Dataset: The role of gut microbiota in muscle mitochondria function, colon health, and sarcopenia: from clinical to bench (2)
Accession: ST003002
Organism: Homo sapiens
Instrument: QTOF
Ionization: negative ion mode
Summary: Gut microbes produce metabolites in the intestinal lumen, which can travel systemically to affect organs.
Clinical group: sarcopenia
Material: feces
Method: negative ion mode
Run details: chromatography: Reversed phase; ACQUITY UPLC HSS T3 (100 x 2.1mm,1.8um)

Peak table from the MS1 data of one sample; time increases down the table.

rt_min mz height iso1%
7.24 449.289 8.6e2 37
7.24 485.256 7.6e2 -
7.24 447.226 5.7e2 -
7.24 475.247 4.4e2 -
7.24 537.229 3.7e2 -
7.24 550.232 3.4e2 -
7.24 573.178 3.1e2 -
7.24 491.299 3.0e2 -
7.24 497.344 2.6e2 -
7.25 556.383 9.8e2 41
7.25 571.177 7.2e2 -
7.25 529.364 6.0e2 -
7.25 521.359 3.6e2 -
7.25 132.901 3.3e2 -
7.25 496.334 2.5e2 -
7.26 213.149 1.4e3 -
7.26 617.343 4.1e2 -
7.26 117.020 3.8e2 -
7.28 393.227 4.6e2 -
7.28 425.289 4.1e2 -
7.28 463.305 3.1e2 -
7.29 381.171 5.4e2 -
7.29 269.248 4.3e2 -
7.29 476.336 3.8e2 -
7.29 211.946 3.1e2 -
7.30 506.346 8.5e2 -
7.30 305.175 7.3e2 -
7.30 470.229 4.6e2 -
7.30 445.255 3.4e2 -
7.31 311.222 9.7e2 -
7.31 59.015 7.4e2 -
7.31 210.950 3.0e2 -
7.31 357.137 3.2e2 -
7.32 504.368 6.9e2 -
7.32 507.289 5.4e2 -
7.32 567.362 4.9e2 -
7.32 193.816 4.7e2 -
7.33 447.273 4.0e2 -
7.34 551.303 1.0e3 48
7.34 194.928 4.6e2 -
7.34 198.907 3.5e2 -
7.35 387.253 7.0e2 -
7.35 617.342 6.4e2 -
7.35 1026.595 6.1e2 79
7.35 393.227 3.2e2 -
7.35 313.237 3.2e2 -
7.35 634.889 2.8e2 -
7.36 195.933 5.0e2 -
7.36 192.958 5.3e2 -
7.36 449.198 3.2e2 -
7.37 601.348 4.1e2 -
7.37 539.303 3.4e2 -
7.38 538.351 1.6e3 50
7.38 449.289 1.2e3 30
7.38 552.107 8.6e2 -
7.38 201.025 4.4e2 -
7.38 768.861 3.1e2 -
7.38 559.328 2.7e2 -
7.39 550.109 8.1e2 -
7.39 452.264 7.0e2 -
7.39 441.284 5.4e2 -
7.40 541.317 2.9e2 -
7.40 554.105 2.8e2 -
7.40 465.320 1.8e3 -
7.40 512.275 4.5e2 -
7.40 447.309 3.4e2 -
7.40 470.229 3.0e2 -
7.41 846.482 8.5e2 36
7.41 528.316 7.8e2 51
7.41 819.463 6.1e2 -
7.41 783.488 5.4e2 -
7.41 463.269 3.6e2 -
7.41 634.888 2.5e2 -
7.42 937.567 7.5e2 62
7.43 377.198 3.5e2 -
7.44 399.184 8.0e2 -
7.44 1026.594 6.1e2 99
7.44 529.198 4.8e2 -
7.44 571.167 4.8e2 -
7.45 863.531 1.3e3 53
7.45 523.309 6.0e2 -
7.45 370.186 5.0e2 -
7.45 191.858 2.6e2 -
7.45 465.286 4.5e2 -
7.45 512.328 3.3e2 -
7.45 531.196 2.3e2 -
7.46 552.124 1.7e3 24
7.46 395.188 1.2e3 25
7.46 476.260 7.7e2 -
7.46 487.271 4.7e2 -
7.46 575.191 2.6e2 -
7.47 978.593 1.5e3 54
7.47 573.193 8.0e2 -
7.47 539.245 3.6e2 -
7.47 499.916 3.4e2 -
7.47 369.172 3.3e2 -
7.47 555.223 3.1e2 -
7.48 337.201 3.4e2 -
7.48 511.234 3.3e2 -
7.49 805.556 3.6e2 -
7.49 485.309 3.3e2 -
7.50 493.315 7.7e2 -
7.50 485.256 4.2e2 -
7.50 364.937 3.1e2 -
7.50 141.868 2.8e2 -
7.50 199.902 2.5e2 -
7.50 145.865 5.5e2 -
7.51 511.272 1.5e3 40
7.51 569.313 1.4e3 37
7.51 550.109 9.1e2 -
7.51 571.174 8.4e2 -
7.51 513.286 7.1e2 -
7.51 483.241 4.0e2 -
7.51 279.766 3.3e2 -
7.52 277.770 3.5e2 -
7.53 189.861 3.5e2 -
7.53 178.834 3.2e2 -
7.54 573.191 1.0e3 -
7.54 572.182 8.8e2 -
7.54 558.325 3.7e2 -
7.54 987.450 2.5e2 -
7.55 552.124 1.7e3 33
7.55 454.280 1.5e3 33
7.55 981.439 1.1e3 -
7.55 424.245 3.8e2 -
7.55 901.478 3.6e2 -
7.55 556.120 6.3e2 -
7.55 518.146 4.6e2 -
7.55 97.932 4.1e2 -
7.55 539.243 3.6e2 -
7.55 555.221 3.4e2 -
7.55 496.333 2.8e2 -
7.56 516.149 7.4e2 -
7.56 591.190 3.8e2 -
7.56 768.862 3.0e2 -
7.57 982.442 5.5e2 57
7.57 908.584 3.3e2 -
7.58 374.244 1.6e3 -
7.58 436.335 7.6e2 -
7.58 509.195 5.6e2 -
7.59 434.265 1.1e3 -
7.59 488.237 9.7e2 -
7.59 569.208 6.8e2 -
7.59 499.329 6.2e2 48
7.60 495.225 3.9e2 -
7.60 239.128 9.5e2 -
7.60 960.514 4.8e2 -
7.61 557.221 5.1e2 -
7.61 441.284 4.9e2 -
7.62 955.968 5.2e2 -
7.62 770.863 2.8e2 -
7.63 141.868 3.4e2 -
7.64 896.492 1.0e3 45
7.64 499.306 3.7e2 -
7.65 550.109 9.9e2 32
7.65 241.793 7.8e2 -
7.65 243.790 6.2e2 -
7.65 117.020 3.9e2 -
7.65 553.204 3.6e2 -
7.65 161.914 1.0e3 -
7.65 571.175 9.3e2 -
7.65 447.227 8.1e2 -
7.65 485.256 7.4e2 40
7.65 574.173 6.1e2 -
7.65 801.526 6.1e2 52
7.65 558.326 5.0e2 -
7.65 98.956 4.4e2 -
7.65 496.334 4.4e2 -
7.65 537.338 4.1e2 -
7.65 488.285 3.9e2 -
7.65 539.357 3.5e2 -
7.65 554.106 3.3e2 -
7.65 523.362 2.8e2 -
7.66 573.178 5.3e2 -
7.66 601.244 4.7e2 -
7.66 537.228 3.5e2 -
7.66 189.860 2.6e2 -
7.66 551.303 2.3e2 -
7.67 401.264 4.7e2 -
7.67 497.345 4.7e2 -
7.68 564.316 7.8e2 -
7.68 537.298 7.5e2 34
7.68 586.298 3.9e2 -
7.69 491.300 2.6e2 -
7.69 578.200 2.3e2 -
7.70 485.306 3.2e2 -
7.70 499.916 2.9e2 -
7.72 169.159 5.7e2 -
7.73 449.172 1.1e3 -
7.73 1049.504 4.8e2 -
7.73 1076.523 4.1e2 -
7.74 376.233 1.4e3 -
7.74 349.214 9.9e2 -
7.74 509.256 5.5e2 -
7.74 427.259 4.3e2 -
7.74 401.264 4.2e2 -
7.75 437.340 1.2e3 -
7.75 499.330 8.0e2 -
7.75 500.335 5.2e2 -
7.75 293.175 4.3e2 -
